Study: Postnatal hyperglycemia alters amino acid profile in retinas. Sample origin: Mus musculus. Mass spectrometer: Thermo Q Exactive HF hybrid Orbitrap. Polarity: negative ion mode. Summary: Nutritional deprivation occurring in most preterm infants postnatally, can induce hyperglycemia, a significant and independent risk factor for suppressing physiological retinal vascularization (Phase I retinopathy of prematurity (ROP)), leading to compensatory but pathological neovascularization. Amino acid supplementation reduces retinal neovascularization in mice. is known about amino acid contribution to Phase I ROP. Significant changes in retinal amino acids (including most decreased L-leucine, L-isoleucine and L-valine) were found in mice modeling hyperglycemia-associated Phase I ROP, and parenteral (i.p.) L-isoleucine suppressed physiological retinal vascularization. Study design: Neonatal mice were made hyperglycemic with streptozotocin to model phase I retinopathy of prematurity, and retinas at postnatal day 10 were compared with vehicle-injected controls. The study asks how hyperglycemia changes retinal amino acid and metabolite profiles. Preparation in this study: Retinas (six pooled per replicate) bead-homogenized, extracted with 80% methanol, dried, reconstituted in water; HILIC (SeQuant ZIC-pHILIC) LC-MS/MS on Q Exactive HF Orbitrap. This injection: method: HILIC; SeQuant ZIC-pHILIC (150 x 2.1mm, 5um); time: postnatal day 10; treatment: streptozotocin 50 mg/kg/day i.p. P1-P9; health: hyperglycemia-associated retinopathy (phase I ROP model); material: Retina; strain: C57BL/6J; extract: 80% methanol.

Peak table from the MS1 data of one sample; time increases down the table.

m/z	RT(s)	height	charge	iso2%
410.0302	533	2.6e4	-	-
344.0583	534	9.6e4	1	-
261.0658	534	2.9e4	-	-
240.0540	536	5.9e4	1	-
308.0983	536	3.8e4	-	-
116.0482	536	3.4e4	-	-
311.0372	536	3.0e4	-	-
96.9836	536	2.4e4	-	-
91.0387	537	3.2e4	-	-
305.0691	537	3.2e4	-	-
587.1580	538	1.5e5	-	-
282.1687	538	7.4e4	-	-
222.0975	538	4.8e4	-	-
121.0809	538	1.8e4	-	-
281.9966	540	6.6e4	1	-
609.1400	540	5.0e4	1	-
198.9793	540	4.3e4	-	-
159.0665	540	2.5e4	-	-
456.1005	540	2.2e4	-	-
371.0825	541	1.1e5	1	-
366.0662	541	1.0e5	-	-
870.2507	541	3.6e4	1	-
462.1474	541	2.4e4	-	-
133.0143	541	2.4e4	-	-
283.0812	543	1.8e5	1	-
119.0337	543	7.4e4	-	-
848.2687	543	4.9e4	1	-
93.0176	543	3.3e4	-	-
588.1616	543	3.0e4	1	-
281.9997	545	7.3e4	1	-
305.0109	545	4.3e4	-	-
94.9629	545	3.5e4	-	-
341.0720	545	3.4e4	-	-
105.0180	547	1.4e5	1	-
414.1374	547	5.2e4	1	-
143.0337	547	2.5e4	-	-
697.2298	547	2.2e4	1	-
249.0068	547	1.8e4	-	-
305.0622	548	1.1e5	1	-
323.0727	548	4.9e4	-	-
